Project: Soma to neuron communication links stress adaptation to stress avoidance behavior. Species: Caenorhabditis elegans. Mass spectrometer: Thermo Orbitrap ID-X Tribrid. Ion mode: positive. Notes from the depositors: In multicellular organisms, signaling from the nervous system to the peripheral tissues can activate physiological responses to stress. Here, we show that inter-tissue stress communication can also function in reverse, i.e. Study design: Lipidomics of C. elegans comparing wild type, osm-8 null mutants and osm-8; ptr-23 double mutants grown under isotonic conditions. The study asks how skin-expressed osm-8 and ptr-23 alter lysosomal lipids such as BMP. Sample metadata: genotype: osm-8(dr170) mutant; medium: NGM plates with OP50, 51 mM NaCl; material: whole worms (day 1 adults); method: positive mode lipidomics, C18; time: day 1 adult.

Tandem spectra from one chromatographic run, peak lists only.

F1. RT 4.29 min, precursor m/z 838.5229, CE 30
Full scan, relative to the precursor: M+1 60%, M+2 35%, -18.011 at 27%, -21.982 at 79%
Peak m/z,abundance
184.073,100

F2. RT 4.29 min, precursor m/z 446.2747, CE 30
Peak m/z,abundance
79.992,31
88.112,100
102.128,34
102.882,31
172.075,30

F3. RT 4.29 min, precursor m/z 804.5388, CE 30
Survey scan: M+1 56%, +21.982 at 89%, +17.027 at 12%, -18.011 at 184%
Peak m/z,abundance
86.096,5
184.073,100

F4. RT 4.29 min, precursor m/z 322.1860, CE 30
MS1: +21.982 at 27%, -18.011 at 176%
Peak m/z,abundance
50.486,80
53.576,89
95.391,83
147.511,83
171.287,84
183.103,100
292.111,92

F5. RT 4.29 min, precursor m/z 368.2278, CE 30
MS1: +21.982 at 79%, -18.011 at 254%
Peak m/z,abundance
76.952,98
169.409,99
177.883,91
191.388,100
195.963,100
246.352,90

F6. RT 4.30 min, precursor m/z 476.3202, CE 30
Peak m/z,abundance
52.260,66
55.248,64
72.686,73
88.112,100
102.127,79
136.448,65
219.663,63
246.499,79

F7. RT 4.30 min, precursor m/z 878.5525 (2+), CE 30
Peak m/z,abundance
184.052,5
184.073,100
184.170,4
695.473,5
819.465,6
878.549,8
1424.127,4

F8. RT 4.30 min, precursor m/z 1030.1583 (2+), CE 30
Peak m/z,abundance
184.074,8
184.170,12
202.107,12
216.122,30
285.182,11
474.291,6
781.501,8
822.552,8
838.525,7
879.563,7
880.068,10
923.113,8
1030.165,100
1378.852,7

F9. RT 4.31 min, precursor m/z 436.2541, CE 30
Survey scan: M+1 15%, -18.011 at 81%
Peak m/z,abundance
72.925,79
97.064,100
161.888,69
338.877,78

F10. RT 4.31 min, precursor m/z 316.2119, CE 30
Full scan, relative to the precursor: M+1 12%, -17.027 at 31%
Peak m/z,abundance
102.091,72
105.113,54
105.122,42
111.044,95
131.100,55
135.053,47
145.891,48
209.078,49
316.213,100

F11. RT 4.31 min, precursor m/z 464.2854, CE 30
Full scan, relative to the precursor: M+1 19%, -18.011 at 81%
Peak m/z,abundance
77.246,44
88.112,100
97.065,53
108.262,58
122.999,43

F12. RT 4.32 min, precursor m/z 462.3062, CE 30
Peak m/z,abundance
54.942,31
59.060,56
88.112,100
99.044,36
99.949,26
102.128,51
130.831,28
133.013,41
135.118,30
303.214,30
350.680,32
357.076,31
434.998,33

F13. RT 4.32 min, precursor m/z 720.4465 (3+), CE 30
Peak m/z,abundance
166.159,10
184.073,100
184.169,13
185.077,9
202.108,11
216.123,30
284.684,9
285.181,8
298.202,8
548.335,9
582.036,8
649.415,13
720.450,71
931.578,10

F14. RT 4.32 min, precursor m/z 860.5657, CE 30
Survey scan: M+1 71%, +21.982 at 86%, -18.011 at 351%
Peak m/z,abundance
184.073,100

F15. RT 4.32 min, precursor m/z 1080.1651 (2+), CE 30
Peak m/z,abundance
166.159,30
184.169,100
202.107,36
216.123,75
284.186,17
285.182,41
298.200,28
302.199,16
385.270,32
499.302,18
930.080,25
930.574,17
1410.830,16
1693.942,18

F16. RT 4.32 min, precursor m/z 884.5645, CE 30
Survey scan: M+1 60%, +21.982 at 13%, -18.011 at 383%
Peak m/z,abundance
184.073,100
884.559,7

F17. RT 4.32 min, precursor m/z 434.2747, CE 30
Peak m/z,abundance
88.112,100
114.114,30
123.118,39
334.343,34
364.719,34

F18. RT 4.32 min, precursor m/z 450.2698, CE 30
Peak m/z,abundance
88.112,100
97.065,41
109.101,33
216.965,37

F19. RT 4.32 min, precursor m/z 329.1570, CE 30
Peak m/z,abundance
102.744,69
119.284,73
183.063,100

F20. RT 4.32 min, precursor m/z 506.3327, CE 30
Peak m/z,abundance
60.096,33
66.845,36
88.112,100
90.226,34
117.376,37
150.914,44
179.515,33

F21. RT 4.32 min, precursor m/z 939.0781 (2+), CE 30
Peak m/z,abundance
166.160,20
184.073,29
202.108,25
216.123,41
246.134,44
284.187,16
285.181,29
298.202,24
485.288,18
611.396,15
675.419,16
939.081,100
1265.781,15
1548.944,16

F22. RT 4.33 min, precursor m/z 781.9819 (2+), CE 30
Peak m/z,abundance
166.159,21
184.073,46
202.107,31
216.123,85
285.181,29
298.201,44
391.744,23
533.333,27
574.372,26
674.921,36
675.423,24
781.982,100
982.584,20
1265.763,24

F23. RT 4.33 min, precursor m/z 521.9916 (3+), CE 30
Peak m/z,abundance
202.109,58
216.123,100
284.186,61
284.684,97
285.185,95
378.907,48
379.248,48
391.745,44
392.247,40
449.032,41
450.282,75
485.285,56
521.993,97
699.412,58

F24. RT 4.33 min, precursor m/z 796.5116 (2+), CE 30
Peak m/z,abundance
166.159,6
184.073,100
778.520,23
779.024,19
796.518,11
1390.895,5
1391.881,4

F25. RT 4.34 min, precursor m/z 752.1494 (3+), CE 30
Peak m/z,abundance
166.159,26
184.073,79
202.107,45
216.123,63
284.186,20
285.181,20
312.714,51
313.216,21
341.243,23
423.323,16
485.284,27
681.109,18
752.148,100
768.465,18

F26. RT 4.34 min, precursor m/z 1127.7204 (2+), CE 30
Peak m/z,abundance
166.159,52
202.108,31
216.123,38
284.185,16
285.183,29
298.202,33
341.241,25
367.258,17
423.321,30
485.283,21
581.379,19
706.501,19
1127.729,100
1129.232,16

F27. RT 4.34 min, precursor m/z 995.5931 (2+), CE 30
Peak m/z,abundance
166.159,18
202.107,27
216.123,97
285.181,30
298.201,36
485.285,13
499.299,15
533.331,13
746.942,16
888.533,16
889.034,13
995.595,100
1692.984,16
1693.989,15

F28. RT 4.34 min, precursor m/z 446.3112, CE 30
Peak m/z,abundance
59.060,34
88.112,100
102.128,23
417.418,20

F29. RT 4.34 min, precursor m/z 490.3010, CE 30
Peak m/z,abundance
59.060,36
88.112,100
189.158,23
445.940,23

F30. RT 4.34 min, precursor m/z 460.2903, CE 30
Peak m/z,abundance
54.685,22
88.112,40
115.349,20
119.086,100
140.777,21
169.685,20
217.705,22
317.342,21

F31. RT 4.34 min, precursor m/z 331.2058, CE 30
Peak m/z,abundance
51.678,20
67.273,17
71.628,17
74.658,19
119.523,17
129.318,18
331.206,100

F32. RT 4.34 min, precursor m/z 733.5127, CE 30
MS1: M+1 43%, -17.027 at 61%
Peak m/z,abundance
100.112,9
184.073,100
295.785,5
578.141,5
674.448,14
733.520,15

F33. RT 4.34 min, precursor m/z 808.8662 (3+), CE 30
Peak m/z,abundance
184.073,100
184.170,16
202.108,21
285.184,18
375.768,12
423.324,9
476.319,15
517.359,12
595.895,13
617.912,10
625.447,16
708.135,11
808.866,87
1108.713,9

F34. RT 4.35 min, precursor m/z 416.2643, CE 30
Peak m/z,abundance
88.112,100
247.168,40
292.004,36
311.385,36

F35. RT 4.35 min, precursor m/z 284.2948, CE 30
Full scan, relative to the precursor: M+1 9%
Peak m/z,abundance
78.098,11
82.940,11
117.958,11
284.295,100

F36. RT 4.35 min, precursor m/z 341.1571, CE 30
Peak m/z,abundance
56.035,84
190.132,100
221.884,89
245.253,77
284.716,81

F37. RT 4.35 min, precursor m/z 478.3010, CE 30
Peak m/z,abundance
55.999,55
58.062,46
58.917,44
88.112,100
111.108,53
396.427,54
436.488,50

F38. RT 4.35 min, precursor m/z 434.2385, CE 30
Peak m/z,abundance
56.002,36
73.903,36
88.112,100
115.075,41

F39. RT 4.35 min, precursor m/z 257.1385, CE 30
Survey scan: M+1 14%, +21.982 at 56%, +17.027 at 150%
Peak m/z,abundance
51.902,100

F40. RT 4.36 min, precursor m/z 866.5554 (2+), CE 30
Peak m/z,abundance
184.073,100
184.171,4
216.123,4
683.478,10
866.551,26

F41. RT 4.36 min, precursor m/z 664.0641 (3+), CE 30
Peak m/z,abundance
184.073,100
202.109,5
216.122,13
495.264,6
551.329,5
592.694,6
593.025,6
646.396,4
664.070,11

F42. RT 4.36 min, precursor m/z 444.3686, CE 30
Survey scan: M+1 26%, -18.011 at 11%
Peak m/z,abundance
59.060,86
88.112,100
111.044,50
126.845,33
136.149,31
157.049,68
242.867,41
279.153,31

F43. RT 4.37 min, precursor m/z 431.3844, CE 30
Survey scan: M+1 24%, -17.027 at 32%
Peak m/z,abundance
53.264,55
59.060,100
67.926,51
88.112,99

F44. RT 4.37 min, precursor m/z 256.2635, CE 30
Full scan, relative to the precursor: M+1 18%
Peak m/z,abundance
75.919,8
111.044,12
116.000,8
256.264,100

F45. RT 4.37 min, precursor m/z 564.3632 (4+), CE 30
Peak m/z,abundance
173.082,38
202.108,58
312.714,40
335.120,26
485.290,30
510.842,45
564.364,100
827.395,28
847.266,35

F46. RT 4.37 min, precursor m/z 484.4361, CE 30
Peak m/z,abundance
67.952,38
88.112,58
384.349,53
484.437,100

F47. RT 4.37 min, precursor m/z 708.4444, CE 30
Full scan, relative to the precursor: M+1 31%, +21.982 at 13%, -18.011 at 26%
Peak m/z,abundance
93.013,30
93.020,23
184.074,73
205.823,30
222.992,25
274.744,29
477.906,26
517.387,100

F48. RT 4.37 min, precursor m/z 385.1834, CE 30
Peak m/z,abundance
88.112,68
97.065,100
106.885,52
109.065,65
123.042,85

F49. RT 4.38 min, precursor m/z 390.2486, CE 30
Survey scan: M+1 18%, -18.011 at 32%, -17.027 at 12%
Peak m/z,abundance
74.097,30
88.112,36
149.024,100
184.073,50

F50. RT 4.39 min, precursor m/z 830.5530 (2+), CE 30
Peak m/z,abundance
184.073,100
830.549,17

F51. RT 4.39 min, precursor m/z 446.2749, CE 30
Peak m/z,abundance
65.995,25
67.818,26
74.385,26
88.112,100
149.739,25
228.310,24
315.345,26
316.594,22

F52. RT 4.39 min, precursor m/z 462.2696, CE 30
Peak m/z,abundance
88.112,100
97.065,53
102.128,90
104.902,53
113.059,62
115.076,49
185.083,53
251.941,54
329.255,55

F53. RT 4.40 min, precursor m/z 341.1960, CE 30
Peak m/z,abundance
59.065,61
78.064,71
95.086,76
153.092,85
183.063,81
209.080,100

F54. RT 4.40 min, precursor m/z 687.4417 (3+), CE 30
Peak m/z,abundance
163.739,8
184.074,36
184.170,10
202.108,15
216.123,37
285.183,16
485.289,9
615.734,11
616.076,9
621.023,10
687.441,100
868.564,10
882.071,15
1476.458,10

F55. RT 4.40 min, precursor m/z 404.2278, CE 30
Peak m/z,abundance
51.756,24
79.660,28
88.112,100
98.799,24
168.254,24
243.688,24
283.493,23

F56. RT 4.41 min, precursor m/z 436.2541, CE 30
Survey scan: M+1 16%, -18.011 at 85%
Peak m/z,abundance
56.124,77
71.232,69
136.411,67
144.288,79
149.024,100
274.604,77

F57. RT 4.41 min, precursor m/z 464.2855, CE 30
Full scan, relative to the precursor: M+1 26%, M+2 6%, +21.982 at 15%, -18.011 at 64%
Peak m/z,abundance
58.114,65
78.716,69
88.112,100
128.526,50
167.379,62
437.887,67

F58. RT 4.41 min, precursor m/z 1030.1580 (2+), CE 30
Peak m/z,abundance
184.169,57
216.124,36
285.182,17
298.203,16
385.272,12
499.300,11
737.978,10
839.023,10
879.569,15
923.605,10
1030.169,100
1031.676,23
1592.988,12
1763.141,14

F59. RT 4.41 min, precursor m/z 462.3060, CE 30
Peak m/z,abundance
61.840,31
88.112,100
102.128,49
121.796,34
238.312,35
238.497,33
347.541,29
423.343,37

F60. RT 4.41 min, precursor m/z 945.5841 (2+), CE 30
Peak m/z,abundance
166.159,17
202.108,13
216.123,61
260.150,13
285.184,16
298.201,23
413.758,11
555.345,15
737.981,13
782.474,12
838.526,17
945.584,100
1592.972,12
1593.954,15

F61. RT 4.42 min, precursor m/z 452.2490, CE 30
Peak m/z,abundance
88.112,42
89.059,100
133.086,77
151.189,37
218.245,42

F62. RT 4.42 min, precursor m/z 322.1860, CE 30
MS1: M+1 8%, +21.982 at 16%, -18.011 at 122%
Peak m/z,abundance
82.365,100
115.076,99
136.079,95

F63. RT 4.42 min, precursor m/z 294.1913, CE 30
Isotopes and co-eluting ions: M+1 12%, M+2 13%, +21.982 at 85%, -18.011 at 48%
Peak m/z,abundance
53.122,87
74.115,89
101.416,96
102.213,90
123.081,100
128.790,79
196.819,78

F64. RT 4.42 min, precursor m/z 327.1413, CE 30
Peak m/z,abundance
52.833,76
83.184,77
118.071,79
120.784,100
147.925,91
310.490,79

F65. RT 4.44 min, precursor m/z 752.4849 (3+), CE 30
Peak m/z,abundance
184.073,100
752.489,20
849.496,4

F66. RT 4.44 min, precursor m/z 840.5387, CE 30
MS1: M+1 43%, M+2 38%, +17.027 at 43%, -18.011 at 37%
Peak m/z,abundance
184.073,100
185.077,5
840.544,4

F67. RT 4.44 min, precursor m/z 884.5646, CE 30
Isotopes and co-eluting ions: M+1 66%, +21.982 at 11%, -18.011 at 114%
Peak m/z,abundance
184.073,100
838.524,4
884.573,6

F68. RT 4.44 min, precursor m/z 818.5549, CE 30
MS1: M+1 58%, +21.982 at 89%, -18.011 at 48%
Peak m/z,abundance
184.073,100

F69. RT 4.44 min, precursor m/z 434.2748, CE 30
Peak m/z,abundance
59.060,53
71.049,41
74.096,77
88.112,100
109.101,44
119.871,35
178.901,39

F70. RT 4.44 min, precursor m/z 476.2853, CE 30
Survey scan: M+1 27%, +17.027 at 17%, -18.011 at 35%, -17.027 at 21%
Peak m/z,abundance
64.084,41
88.112,100
278.879,42
292.328,39

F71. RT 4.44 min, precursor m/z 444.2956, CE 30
Peak m/z,abundance
57.934,51
59.060,83
88.112,100
102.128,50
157.050,67

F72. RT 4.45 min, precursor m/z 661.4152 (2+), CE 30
Peak m/z,abundance
159.216,5
184.073,100
216.123,7
258.171,7
270.245,6
285.181,7
324.680,6
391.745,6
426.272,7
431.829,6
520.403,6
554.854,6
715.520,7

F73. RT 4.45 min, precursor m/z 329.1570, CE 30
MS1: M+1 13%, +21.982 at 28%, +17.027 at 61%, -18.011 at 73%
Peak m/z,abundance
53.047,75
65.957,75
70.090,78
87.043,73
101.065,71
123.117,86
127.895,71
137.057,100
183.062,79
230.762,77
236.958,71
252.884,80
280.703,71
280.923,80

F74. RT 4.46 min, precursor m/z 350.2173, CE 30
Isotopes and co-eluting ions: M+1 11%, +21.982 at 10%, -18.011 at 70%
Peak m/z,abundance
74.071,86
74.935,93
187.918,89
273.740,100

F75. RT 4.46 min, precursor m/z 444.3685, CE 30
Peak m/z,abundance
59.060,87
75.049,30
86.048,38
88.112,100
102.127,52
151.074,37
274.963,35
295.918,39

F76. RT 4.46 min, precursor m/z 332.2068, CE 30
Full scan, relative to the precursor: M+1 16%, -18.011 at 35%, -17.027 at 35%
Peak m/z,abundance
50.315,54
57.343,50
68.428,56
88.112,82
98.756,56
169.086,100
201.320,47
215.549,46
215.788,47

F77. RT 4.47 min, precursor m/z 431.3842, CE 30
Peak m/z,abundance
59.060,100
88.112,94
97.065,43
100.944,35
140.155,40
231.785,42

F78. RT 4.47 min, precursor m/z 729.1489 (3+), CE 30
Peak m/z,abundance
184.073,100
185.077,7
202.108,13
375.766,6
476.320,9
485.287,6
517.357,11
628.747,6
729.149,59
868.552,8
1001.142,8
1001.639,8
1002.151,9
1151.750,7

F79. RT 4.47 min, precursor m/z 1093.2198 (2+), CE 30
Peak m/z,abundance
166.160,10
184.170,9
202.108,12
284.188,7
385.269,19
467.349,8
668.449,11
901.593,9
942.626,8
1093.215,100
1718.112,9
2001.303,7
2002.267,13
2003.257,8

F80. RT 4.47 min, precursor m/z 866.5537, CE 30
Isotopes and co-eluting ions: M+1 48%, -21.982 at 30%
Peak m/z,abundance
184.073,100
683.484,5
866.558,5

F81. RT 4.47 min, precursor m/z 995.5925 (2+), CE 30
Peak m/z,abundance
166.160,28
197.161,24
210.495,24
216.123,37
352.256,26
426.280,26
435.392,27
995.598,100

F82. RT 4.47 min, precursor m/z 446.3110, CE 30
Peak m/z,abundance
67.765,19
75.535,18
88.112,100
123.080,28
179.376,19
413.587,19

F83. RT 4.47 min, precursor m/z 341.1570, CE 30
Peak m/z,abundance
136.173,62
183.062,74
188.815,58
188.841,63
217.746,70
341.158,100

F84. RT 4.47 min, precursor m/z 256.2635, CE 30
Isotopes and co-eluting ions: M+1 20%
Peak m/z,abundance
104.036,12
111.044,16
156.853,11
256.263,100

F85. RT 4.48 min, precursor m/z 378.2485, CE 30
Peak m/z,abundance
57.034,41
58.984,32
93.091,29
99.044,100
101.060,40
161.093,31
184.075,36
304.968,33
352.008,32
358.209,32

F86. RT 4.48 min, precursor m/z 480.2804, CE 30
Peak m/z,abundance
55.754,46
58.065,100
64.196,51
66.277,63
88.112,78
118.292,48
196.825,57
311.539,50

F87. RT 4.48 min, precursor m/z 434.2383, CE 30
Peak m/z,abundance
59.015,39
74.096,62
88.112,100
149.069,42

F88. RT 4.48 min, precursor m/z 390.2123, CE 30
Peak m/z,abundance
88.112,85
102.127,25
123.080,31
149.023,100
184.073,40
257.930,27

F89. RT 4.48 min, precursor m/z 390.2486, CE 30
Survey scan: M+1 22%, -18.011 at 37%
Peak m/z,abundance
71.075,21
88.112,35
93.064,22
101.059,22
149.023,100
333.082,22

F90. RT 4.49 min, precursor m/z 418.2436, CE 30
Peak m/z,abundance
56.937,52
59.060,50
74.096,83
88.112,100
93.012,42
99.044,56

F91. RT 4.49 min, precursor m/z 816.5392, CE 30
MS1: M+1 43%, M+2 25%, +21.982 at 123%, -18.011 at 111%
Peak m/z,abundance
184.073,100
